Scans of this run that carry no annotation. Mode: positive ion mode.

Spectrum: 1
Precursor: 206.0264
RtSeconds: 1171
# m/e Abund
58.9947 0.21
61.0270 0.25
206.0281 1.00
//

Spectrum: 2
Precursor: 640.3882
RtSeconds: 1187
# m/e Abund
87.0394 0.32
89.0609 1.00
90.8658 0.04
121.0611 0.10
133.0928 0.09
163.0708 0.39
165.0959 0.27
322.1086 0.05
402.7670 0.04
//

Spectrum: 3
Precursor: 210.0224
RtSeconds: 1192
# m/e Abund
112.9715 0.04
135.1118 0.34
152.0160 1.00
164.0179 0.12
//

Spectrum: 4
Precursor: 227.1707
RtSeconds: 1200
# m/e Abund
55.0520 0.58
69.0709 0.34
81.0724 0.52
91.0541 1.00
109.0981 0.44
125.0905 0.47
157.0828 0.15
165.1195 0.30
//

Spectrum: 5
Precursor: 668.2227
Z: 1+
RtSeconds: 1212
# m/e Abund
89.0565 0.21
93.0672 0.64
121.0665 1.00
133.0835 0.49
148.0408 0.11
155.0498 0.18
179.0445 0.32
193.0521 0.53
217.0482 0.24
219.0320 0.04
230.0711 0.10
249.0329 0.18
250.0659 0.13
279.1139 0.16
421.9243 0.19
433.1565 0.15
451.1532 0.04
//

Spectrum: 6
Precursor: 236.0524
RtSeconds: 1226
# m/e Abund
98.9869 0.54
109.1011 0.35
218.0247 1.00
219.0408 0.05
//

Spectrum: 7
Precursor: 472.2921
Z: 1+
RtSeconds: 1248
# m/e Abund
67.0567 0.28
81.0665 0.14
84.0776 0.57
101.0218 0.15
107.0843 0.36
113.0417 0.05
123.1147 1.00
128.1010 0.09
139.9757 0.10
159.0616 0.59
175.0899 0.03
201.1074 0.21
216.1176 0.58
216.8662 0.06
258.1652 0.41
274.9769 0.25
275.9864 0.21
298.1845 0.25
334.0551 0.21
472.2873 0.12
//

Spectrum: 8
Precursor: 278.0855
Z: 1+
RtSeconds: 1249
# m/e Abund
60.0458 1.00
77.0372 0.12
219.0437 0.12
//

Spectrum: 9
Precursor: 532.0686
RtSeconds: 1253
# m/e Abund
121.0285 0.21
144.0744 0.20
146.0628 0.16
171.0526 0.20
175.0306 0.27
213.0635 0.23
219.1544 0.25
228.1221 0.13
244.0074 0.31
256.0133 0.51
280.0226 0.37
346.0482 0.76
424.1596 0.12
461.5639 0.13
484.0441 1.00
//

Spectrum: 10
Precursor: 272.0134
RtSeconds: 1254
# m/e Abund
70.9991 0.53
189.9958 0.06
221.9751 0.68
254.0073 1.00
//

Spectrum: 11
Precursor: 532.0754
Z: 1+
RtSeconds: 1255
# m/e Abund
89.0590 0.37
120.1282 0.05
121.0284 1.00
130.0625 0.38
134.0514 0.17
156.1040 0.30
157.0765 0.29
244.0244 0.07
244.2225 0.11
256.0146 0.10
269.0246 0.43
270.9981 0.07
282.9861 0.29
295.0309 0.28
347.0082 0.19
364.0158 0.13
398.9929 0.81
//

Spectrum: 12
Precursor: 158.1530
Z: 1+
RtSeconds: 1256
# m/e Abund
71.0860 0.29
77.0390 0.64
88.0719 0.46
102.0895 1.00
//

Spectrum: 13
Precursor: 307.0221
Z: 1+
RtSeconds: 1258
# m/e Abund
58.9914 0.10
161.0907 0.04
203.0314 1.00
219.9886 0.33
220.2312 0.06
224.7693 0.03
229.0394 0.05
257.1221 0.11
261.0137 0.23
//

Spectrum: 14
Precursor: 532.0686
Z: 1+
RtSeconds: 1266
# m/e Abund
121.0280 1.00
122.0574 0.13
133.0959 0.13
143.1046 0.42
153.0896 0.18
182.1491 0.19
214.9974 0.04
244.0092 0.47
256.0161 0.06
257.0117 0.18
264.2234 0.08
269.0131 0.36
491.0723 0.04
//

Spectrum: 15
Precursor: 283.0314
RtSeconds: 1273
# m/e Abund
70.9936 0.35
83.0833 0.03
154.0031 0.26
223.9923 1.00
//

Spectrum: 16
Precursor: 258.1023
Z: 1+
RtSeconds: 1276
# m/e Abund
57.9422 0.03
57.9706 0.03
140.1651 0.06
175.0028 0.18
207.0316 1.00
223.0665 0.12
223.7867 0.04
//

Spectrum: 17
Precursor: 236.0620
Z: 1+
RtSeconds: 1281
# m/e Abund
135.0809 0.08
140.9958 0.08
190.0322 0.16
218.0264 1.00
219.0575 0.13
219.7520 0.03
//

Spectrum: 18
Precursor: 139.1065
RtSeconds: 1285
# m/e Abund
69.0678 1.00
73.0652 0.36
77.0374 0.05
//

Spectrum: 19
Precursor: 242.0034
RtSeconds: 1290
# m/e Abund
70.9949 0.23
83.0846 0.23
154.0031 0.13
207.0342 0.36
223.0205 0.16
223.9969 1.00
242.0040 0.06
//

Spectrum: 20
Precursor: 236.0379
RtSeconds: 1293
# m/e Abund
57.0310 0.08
98.9867 0.05
121.0987 0.30
140.9947 0.11
190.0277 0.03
191.1998 0.04
218.0273 1.00
219.0467 0.23
//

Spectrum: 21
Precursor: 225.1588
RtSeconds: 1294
# m/e Abund
57.6388 0.31
207.0347 0.88
209.0378 1.00
//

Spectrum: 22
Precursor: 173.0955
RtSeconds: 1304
# m/e Abund
51.0627 0.04
67.0548 1.00
100.0128 0.11
113.9382 0.14
//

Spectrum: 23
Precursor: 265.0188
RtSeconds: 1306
# m/e Abund
137.1302 0.25
153.7185 0.12
168.9748 0.14
208.6881 0.04
223.9929 1.00
//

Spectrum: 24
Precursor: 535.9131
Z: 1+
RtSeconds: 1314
# m/e Abund
70.9970 0.43
123.0472 0.52
219.9230 0.44
223.8895 0.25
225.8944 0.41
240.9026 0.34
242.0069 0.27
258.9240 0.43
264.9179 0.23
266.9181 1.00
293.9145 0.73
294.9142 0.80
308.1226 0.19
397.3790 0.42
431.8959 0.75
471.9101 0.62
472.8702 0.17
487.8781 0.15
488.8998 0.24
489.8914 0.74
499.8960 0.36
517.8969 0.63
//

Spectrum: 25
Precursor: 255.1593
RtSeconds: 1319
# m/e Abund
57.0676 0.11
95.0792 0.17
109.0990 0.35
125.0983 0.62
139.0701 0.08
141.0130 0.14
163.0043 0.08
195.1309 0.49
196.0082 0.40
207.9966 0.40
209.9765 1.00
210.0111 0.62
230.9955 0.11
//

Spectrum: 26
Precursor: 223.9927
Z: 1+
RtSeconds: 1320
# m/e Abund
70.7113 0.04
70.9948 1.00
71.4574 0.16
71.5070 0.12
72.2828 0.10
153.9992 0.23
154.2227 0.11
//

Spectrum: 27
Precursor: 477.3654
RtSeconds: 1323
# m/e Abund
178.8676 0.21
250.1728 1.00
250.9220 0.10
303.2498 0.14
339.9896 0.14
366.8703 0.06
//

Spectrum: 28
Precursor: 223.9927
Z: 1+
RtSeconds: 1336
# m/e Abund
70.9942 1.00
111.1132 0.06
115.0563 0.17
136.0723 0.14
149.0191 0.11
154.0121 0.07
196.9756 0.16
//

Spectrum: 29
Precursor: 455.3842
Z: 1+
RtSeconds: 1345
# m/e Abund
67.0530 0.23
73.0667 0.14
85.0612 0.09
97.0983 0.13
123.1131 0.13
127.0734 0.41
175.1414 0.57
193.9692 0.04
228.1971 1.00
//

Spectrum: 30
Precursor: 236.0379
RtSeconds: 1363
# m/e Abund
70.9936 0.37
176.0108 0.58
190.0265 0.73
204.0055 0.61
218.0216 1.00
//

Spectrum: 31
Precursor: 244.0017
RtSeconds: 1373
# m/e Abund
70.9959 1.00
72.9863 0.04
81.0660 0.27
83.0846 0.13
107.0824 0.19
163.0868 0.23
225.9783 0.15
226.1730 0.09
228.7422 0.13
//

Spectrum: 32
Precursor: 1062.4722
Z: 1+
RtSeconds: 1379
# m/e Abund
67.0510 0.41
98.9831 1.00
99.0443 0.32
111.1151 0.20
111.1361 0.11
155.0118 0.10
173.0222 0.13
261.0421 0.16
335.0771 0.19
369.2735 0.05
387.2679 0.05
430.2126 0.04
541.2860 0.14
//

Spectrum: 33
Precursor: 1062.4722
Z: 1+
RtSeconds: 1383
# m/e Abund
69.0717 0.13
98.9876 1.00
99.0387 0.05
123.1162 0.73
127.0385 0.27
155.0064 0.33
173.0144 0.28
261.0203 0.15
299.2536 0.12
335.0721 0.55
369.2964 0.13
467.2459 0.13
541.2791 0.35
//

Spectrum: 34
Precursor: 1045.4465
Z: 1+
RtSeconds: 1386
# m/e Abund
57.0688 0.06
67.0538 0.08
71.0829 0.05
81.0681 0.12
81.8711 0.05
95.0858 0.10
98.9833 1.00
109.0242 0.08
109.0981 0.12
111.1231 0.02
127.0335 0.04
151.1448 0.04
155.0076 0.07
173.0253 0.21
243.2291 0.07
261.0376 0.19
281.2412 0.05
299.2523 0.49
335.0573 0.02
369.2707 0.13
433.1549 0.08
651.1201 0.04
//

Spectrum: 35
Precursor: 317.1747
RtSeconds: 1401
# m/e Abund
57.0678 1.00
111.0417 0.24
119.0793 0.14
149.0861 0.08
153.1205 0.12
205.0338 0.60
//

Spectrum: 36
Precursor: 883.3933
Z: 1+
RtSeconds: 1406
# m/e Abund
71.0542 0.24
79.0530 0.16
98.9783 0.89
109.0203 0.43
111.9871 0.08
173.0158 1.00
261.0324 0.29
261.0764 0.09
299.2454 0.10
369.2799 0.21
723.1153 0.06
728.1609 0.09
//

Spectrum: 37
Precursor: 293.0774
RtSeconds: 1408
# m/e Abund
114.0339 1.00
156.9860 0.29
180.0419 0.25
246.2954 0.03
//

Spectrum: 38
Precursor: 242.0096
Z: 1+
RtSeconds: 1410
# m/e Abund
70.9901 0.54
95.0844 0.20
223.9986 1.00
//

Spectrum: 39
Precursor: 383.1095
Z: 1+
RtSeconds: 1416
# m/e Abund
84.0406 0.45
85.0098 0.46
131.0160 0.41
204.0439 1.00
219.0567 0.66
234.0710 0.07
351.0818 0.09
//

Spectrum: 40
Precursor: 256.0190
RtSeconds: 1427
# m/e Abund
85.0071 0.24
86.6115 0.05
100.2221 0.07
238.0104 1.00
256.0172 0.10
//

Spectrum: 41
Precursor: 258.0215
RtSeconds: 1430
# m/e Abund
69.0682 0.44
83.0847 0.07
84.8133 0.18
85.2777 0.05
130.5349 0.07
132.4237 0.11
240.0119 1.00
//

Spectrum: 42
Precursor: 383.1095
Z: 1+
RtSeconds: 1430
# m/e Abund
88.9995 0.07
98.0532 0.05
102.0352 0.08
116.9969 0.27
121.0588 0.24
149.0206 0.45
172.0421 0.06
175.0873 0.35
192.0500 0.11
201.0999 0.48
202.1051 0.03
204.0483 0.63
219.0579 1.00
219.1602 0.04
234.0845 0.56
245.1207 0.03
//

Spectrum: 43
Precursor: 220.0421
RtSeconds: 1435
# m/e Abund
57.0752 0.09
123.0420 0.58
134.0524 1.00
//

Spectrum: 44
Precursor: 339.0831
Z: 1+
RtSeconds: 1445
# m/e Abund
67.0540 0.18
70.9894 0.08
97.0133 0.10
114.0382 0.06
160.0413 1.00
180.0443 0.18
190.0423 0.04
226.0447 0.03
339.0853 0.08
//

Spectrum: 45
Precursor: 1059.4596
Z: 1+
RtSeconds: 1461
# m/e Abund
57.0687 0.33
81.0322 0.12
81.0677 0.25
98.9811 0.69
100.0931 0.05
109.0995 0.05
127.0394 0.41
155.0110 0.21
173.0166 1.00
257.2588 0.24
261.0291 0.39
313.2740 0.23
314.2938 0.09
383.2689 0.32
504.3734 0.04
761.0599 0.08
//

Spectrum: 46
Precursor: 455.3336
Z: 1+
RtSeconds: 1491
# m/e Abund
83.0854 0.37
83.1222 0.06
114.7223 0.03
239.1617 1.00
240.1432 0.13
//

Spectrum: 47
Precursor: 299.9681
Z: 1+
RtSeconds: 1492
# m/e Abund
85.0081 1.00
85.0989 0.29
105.0248 0.05
171.1148 0.29
281.9576 0.60
//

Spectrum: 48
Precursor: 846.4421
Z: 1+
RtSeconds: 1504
# m/e Abund
69.0340 0.03
83.0509 0.10
85.0273 0.08
91.0222 0.02
107.0825 0.04
111.0438 0.06
119.0844 1.00
129.0543 0.14
135.0795 0.47
147.0646 0.03
173.0338 0.03
195.1321 0.03
415.2050 0.03
//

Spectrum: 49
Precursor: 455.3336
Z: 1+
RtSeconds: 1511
# m/e Abund
57.0700 0.24
77.0323 0.27
115.9520 0.23
191.1016 0.05
197.0825 0.10
198.1848 0.35
239.1622 1.00
419.2868 0.16
//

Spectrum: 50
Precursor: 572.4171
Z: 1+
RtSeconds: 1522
# m/e Abund
98.0553 0.10
109.0224 0.05
123.0753 0.12
126.0511 0.41
129.0571 0.02
138.0526 1.00
144.0651 0.19
166.8386 0.03
168.0633 0.33
186.0750 0.22
203.1713 0.03
502.1989 0.03
//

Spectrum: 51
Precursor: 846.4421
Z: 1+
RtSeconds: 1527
# m/e Abund
69.0333 0.06
81.0368 0.03
87.0389 0.02
107.0832 0.10
119.0842 1.00
129.0533 0.15
133.0587 0.08
135.0792 0.68
147.0608 0.03
151.0723 0.04
171.1113 0.06
544.1806 0.02
//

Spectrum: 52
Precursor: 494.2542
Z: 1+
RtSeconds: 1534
# m/e Abund
53.0384 0.09
80.0497 1.00
83.0499 0.06
119.0841 0.35
120.9071 0.02
129.0459 0.06
135.0760 0.16
244.2529 0.02
279.1516 0.02
324.9072 0.03
//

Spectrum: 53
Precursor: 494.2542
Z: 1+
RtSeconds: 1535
# m/e Abund
53.0375 0.27
80.0502 1.00
119.0832 0.39
133.0652 0.19
//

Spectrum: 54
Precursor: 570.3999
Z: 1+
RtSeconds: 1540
# m/e Abund
57.0684 0.04
61.0278 0.06
84.0442 0.48
89.0529 0.03
109.0957 0.03
121.0989 0.05
124.0406 0.04
126.0537 1.00
133.1002 0.03
138.0528 0.09
144.0618 0.04
149.1307 0.03
168.0672 0.06
186.0827 0.07
204.0876 0.31
204.7944 0.02
254.2471 0.02
289.0294 0.04
//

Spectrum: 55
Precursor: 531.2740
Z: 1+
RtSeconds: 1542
# m/e Abund
55.0507 0.03
69.0323 0.09
83.0447 0.03
85.0328 0.04
87.0414 0.04
91.0495 0.10
99.0417 0.05
107.0816 0.03
117.0721 0.03
119.0844 1.00
133.0620 0.14
135.0786 0.06
147.0765 0.02
157.1004 0.02
181.0984 0.02
207.1032 0.04
263.1236 0.06
//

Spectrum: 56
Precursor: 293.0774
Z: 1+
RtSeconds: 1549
# m/e Abund
100.0196 0.13
100.8677 0.13
114.0337 1.00
116.9747 0.10
137.0034 0.28
140.0470 0.05
153.0832 0.32
163.1521 0.45
174.0596 0.24
192.0374 0.22
194.0560 0.06
204.0502 0.35
209.0783 0.32
219.0632 0.27
293.0817 0.22
//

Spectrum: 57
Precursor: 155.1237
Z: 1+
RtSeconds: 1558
# m/e Abund
73.0465 1.00
85.0424 0.10
113.9573 0.26
137.0286 0.21
//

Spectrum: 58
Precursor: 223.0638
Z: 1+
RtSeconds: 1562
# m/e Abund
85.1001 0.12
109.0644 0.11
109.0982 0.07
137.9622 0.18
204.0034 0.05
207.0312 1.00
//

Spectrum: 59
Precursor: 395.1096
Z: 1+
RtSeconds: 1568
# m/e Abund
59.0343 0.06
74.9916 0.04
91.0203 1.00
147.0476 0.32
218.0242 0.70
347.1025 0.07
//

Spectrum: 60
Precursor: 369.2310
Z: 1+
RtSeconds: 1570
# m/e Abund
57.0672 0.29
71.0852 0.33
89.0573 0.46
107.0699 1.00
148.1177 0.24
176.0776 0.41
185.8305 0.05
//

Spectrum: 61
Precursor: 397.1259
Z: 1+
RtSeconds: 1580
# m/e Abund
73.0104 0.26
73.0704 0.05
74.9885 0.13
87.0276 0.10
87.0597 0.03
91.0190 1.00
98.0665 0.06
102.0891 0.19
102.1192 0.03
120.0431 0.08
147.0466 0.62
158.0830 0.09
178.0820 0.08
192.0486 0.93
268.0524 0.07
349.1113 0.09
//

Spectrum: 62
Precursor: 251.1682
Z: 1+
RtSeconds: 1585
# m/e Abund
129.1223 0.05
131.0779 0.07
147.0804 0.17
163.0717 0.21
173.1304 0.41
174.8325 0.05
177.1254 0.16
179.1096 0.58
191.1409 0.14
215.1726 0.05
219.1376 1.00
219.8897 0.12
//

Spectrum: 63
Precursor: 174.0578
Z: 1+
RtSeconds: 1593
# m/e Abund
73.0095 0.10
74.0597 0.03
101.0047 0.02
113.0461 0.06
114.0347 0.14
115.0460 0.12
116.0549 0.08
146.0652 0.09
174.0567 1.00
//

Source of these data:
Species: Streptomyces sp.
Instrument: 6530A Q-TOF LC/MS
Strain: KL109B
Latitude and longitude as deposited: 18.06 N, 89.48 W
Title: Mexican Actinobacterial Isolates
MassIVE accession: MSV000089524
